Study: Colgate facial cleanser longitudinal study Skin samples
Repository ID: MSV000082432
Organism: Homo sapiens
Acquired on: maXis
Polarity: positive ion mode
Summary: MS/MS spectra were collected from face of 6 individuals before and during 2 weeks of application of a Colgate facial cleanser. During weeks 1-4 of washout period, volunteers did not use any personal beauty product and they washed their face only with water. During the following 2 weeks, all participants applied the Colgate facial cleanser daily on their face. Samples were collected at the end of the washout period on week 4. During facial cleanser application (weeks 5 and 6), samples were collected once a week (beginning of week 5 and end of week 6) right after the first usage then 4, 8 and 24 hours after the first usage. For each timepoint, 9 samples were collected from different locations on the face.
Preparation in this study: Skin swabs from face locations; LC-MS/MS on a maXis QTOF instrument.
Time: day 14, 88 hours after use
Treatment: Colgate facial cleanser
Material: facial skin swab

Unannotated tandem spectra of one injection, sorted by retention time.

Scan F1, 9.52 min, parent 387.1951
mass: 216.137 224.139 239.091 251.170 295.243 304.776 328.178 340.356 384.455 385.201 385.254 385.314 387.198
Intensity: 69 145 135 105 108 240 128 155 39 174 289 283 999

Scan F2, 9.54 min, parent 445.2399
mass: 82.983 85.099 97.061 123.091 135.082 183.220 279.186 359.006 361.002 385.141 397.267 399.254 416.930 429.292 431.071 443.240 443.335 443.415 445.241
Intensity: 280 90 330 320 460 320 185 150 135 245 200 230 285 260 190 235 854 255 999

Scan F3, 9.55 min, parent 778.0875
mass: 102.063 108.084 115.075 117.093 210.919 221.145 233.175 234.955 237.938 269.943 273.188 279.985 283.260 306.974 309.291 317.946 319.071 328.964 401.868 409.950 429.953 432.928 447.293 447.954 469.966 471.933 541.968 561.893 561.971 693.981 695.002 736.037 737.044 775.442 776.126 778.092
Intensity: 67 80 97 82 55 70 64 57 67 86 64 50 95 73 64 61 55 52 67 104 97 50 53 83 65 59 93 93 61 999 220 277 74 83 63 263

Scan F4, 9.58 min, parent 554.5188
mass: 141.097 158.104 197.129 201.119 219.221 223.769 233.160 238.245 241.152 247.244 250.251 252.272 253.264 264.269 265.269 267.234 272.252 280.002 282.281 287.171 311.154 311.253 480.473 495.446 506.502 511.258 518.492 519.474 520.475 535.512 536.500 537.505 537.561 538.506 539.500 552.120
Intensity: 41 41 44 55 53 41 52 45 43 57 48 197 43 838 492 60 46 56 103 48 40 41 46 63 57 45 216 93 61 44 999 426 45 56 41 55

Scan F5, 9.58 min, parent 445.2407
mass: 97.063 123.078 149.102 167.063 168.112 171.042 189.123 210.201 291.073 295.183 341.143 381.167 429.078 443.169 443.264 443.330 445.245
Intensity: 421 343 348 284 191 323 54 220 264 367 176 333 142 230 113 539 999

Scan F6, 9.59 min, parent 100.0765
mass: 100.074 100.114 100.159
Intensity: 999 184 37

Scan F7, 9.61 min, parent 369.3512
mass: 105.066 107.088 109.098 121.100 123.079 135.117 137.132 147.076 151.139 157.014 161.131 166.166 175.148 179.175 187.153 191.179 193.198 197.128 201.162 202.176 204.031 215.128 225.087 229.193 233.225 243.214 255.206 257.226 268.263 273.260 287.264 288.291 311.280 350.300 355.068 367.228
Intensity: 887 506 999 552 611 736 467 493 526 401 782 454 946 467 611 375 763 447 421 381 355 348 486 381 342 473 342 913 342 454 795 342 506 519 480 545

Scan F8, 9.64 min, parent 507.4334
mass: 82.989 85.102 98.092 113.132 175.078 183.213 248.178 254.241 255.224 255.253 265.189 266.200 283.177 325.162 447.419 448.399 460.275 487.348 489.482 491.392 505.293 505.844 507.440
Intensity: 135 147 61 106 76 262 80 69 74 100 100 104 100 51 90 55 67 67 74 51 67 49 999

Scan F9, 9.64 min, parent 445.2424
mass: 347.309 384.195 425.288 443.314 443.356 443.739
Intensity: 646 999 784 553 277 169

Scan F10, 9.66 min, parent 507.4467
mass: 86.105 115.073 116.078 127.147 165.133 171.140 183.214 235.207 238.227 243.221 250.268 265.189 268.271 273.270 278.114 279.208 282.264 286.254 308.304 336.103 368.243 403.208 427.355 436.215 448.394 491.450 505.331
Intensity: 427 326 253 514 268 362 999 529 376 232 514 282 529 347 174 319 362 304 905 319 355 326 724 282 246 290 355

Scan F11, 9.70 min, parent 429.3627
mass: 118.085 155.105 159.088 162.060 163.109 165.094 166.099 167.103 171.094 173.098 177.095 177.125 179.108 186.779 186.933 189.912 190.110 209.132 215.139 219.142 220.169 233.152 237.188 267.152 303.247 323.194 340.156 342.114 359.295 360.277 369.208 401.340 411.319 411.363 427.311 429.367
Intensity: 64 64 74 34 77 620 81 71 83 75 185 96 71 70 64 61 117 72 36 107 62 139 130 93 36 89 59 62 49 55 52 52 90 38 189 999

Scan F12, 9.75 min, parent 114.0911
mass: 113.054 114.058 114.092
Intensity: 55 213 999

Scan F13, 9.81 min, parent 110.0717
mass: 83.863 110.069
Intensity: 52 999

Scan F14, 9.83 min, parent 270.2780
mass: 253.159 270.277
Intensity: 79 999

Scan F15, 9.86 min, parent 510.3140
mass: 85.102 100.083 132.088 136.046 239.166 248.125 248.164 249.189 252.259 254.247 254.298 261.166 271.249 281.271 282.282 284.295 294.134 389.223 450.356 452.414 452.449 485.843 487.814 489.805 507.293 507.451 507.849 508.284 508.348 508.543 508.604 510.314
Intensity: 74 137 131 103 113 68 354 127 135 64 26 42 72 88 157 131 68 119 119 72 94 76 64 58 48 181 70 56 36 838 290 999

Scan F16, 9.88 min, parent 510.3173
mass: 85.101 132.076 165.054 227.130 248.165 254.235 255.246 261.143 282.274 381.802 421.361 425.063 485.123 485.814 507.459 508.263 508.548 508.663
Intensity: 177 143 190 160 999 160 190 242 298 177 264 207 138 246 225 147 925 78

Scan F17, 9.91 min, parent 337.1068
mass: 95.084 107.084 165.128 181.985 259.124 263.165 277.167 283.122 290.171 293.174 304.315 321.306 335.190 335.249 335.276 337.104
Intensity: 88 70 64 102 61 49 74 92 70 38 45 81 41 45 87 999

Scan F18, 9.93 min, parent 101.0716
mass: 82.945 101.072
Intensity: 40 999

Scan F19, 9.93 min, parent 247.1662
mass: 90.977 124.089 148.090 163.999 165.098 165.128 180.991 187.991 188.017 189.039 189.121 190.107 206.017 206.123 206.148 207.156 225.022 230.097
Intensity: 76 999 97 57 68 101 41 116 153 56 55 42 74 107 62 67 53 59

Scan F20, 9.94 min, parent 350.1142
mass: 162.898 186.976 204.007 208.999 210.024 212.010 216.040 227.026 227.043 228.011 229.036 230.031 230.908 232.018 238.001 238.031 245.047 249.904 252.035 254.044 268.065 268.939 269.065 270.051 270.082 292.056 292.080 293.065 295.054 309.084 310.088 311.080 312.068 327.168 328.068 348.190
Intensity: 41 56 32 39 57 64 43 163 152 95 131 33 33 36 47 42 39 35 45 45 570 59 160 330 277 40 38 30 41 999 246 213 33 45 43 34

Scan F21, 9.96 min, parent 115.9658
mass: 82.997 92.950 95.954 97.956 98.898 107.948 109.948 113.960 115.967
Intensity: 40 74 113 62 55 42 69 52 999

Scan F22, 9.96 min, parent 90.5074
mass: 78.006 82.929 87.003 88.003 89.007
Intensity: 210 306 999 187 201

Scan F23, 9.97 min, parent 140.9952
mass: 95.971 96.983 97.976 108.959 111.966 112.965 113.973 115.972 116.985 117.952 117.982 118.958 118.978 120.971 128.960 130.971 131.975 134.982 140.995
Intensity: 165 130 232 112 130 98 712 185 94 175 212 75 110 179 118 199 999 134 297

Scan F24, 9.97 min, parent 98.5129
mass: 86.011 87.005 87.986 88.003 96.018 96.098 97.006
Intensity: 482 999 356 919 488 126 792

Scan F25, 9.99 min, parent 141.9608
mass: 84.963 90.938 96.943 97.974 108.957 113.968 114.130 115.881 115.980 118.942 124.965 131.979 132.083 133.975 141.963
Intensity: 111 110 93 715 140 977 67 50 248 51 75 999 41 99 674

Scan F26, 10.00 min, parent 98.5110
mass: 82.994 87.003 90.949 96.006
Intensity: 290 999 155 84

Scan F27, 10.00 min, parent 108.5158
mass: 78.028 87.003 87.117 88.000 88.952 90.945 96.002 98.012 99.945 107.010
Intensity: 645 999 85 545 347 708 432 836 638 475

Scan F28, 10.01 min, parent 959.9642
mass: 119.087 177.105 195.134 207.126 228.885 232.938 246.841 249.891 282.908 302.965 319.983 321.207 347.928 396.879 397.189 408.202 415.737 423.337 437.057 463.060 484.036 500.174 529.238 543.055 568.964 595.709 607.089 621.557 683.155 712.000 714.681 770.849 795.909 901.927 916.653 923.052
Intensity: 723 750 750 736 920 868 750 697 920 763 776 460 513 486 894 894 500 473 513 539 460 578 999 460 552 710 565 473 526 631 473 631 750 618 605 552
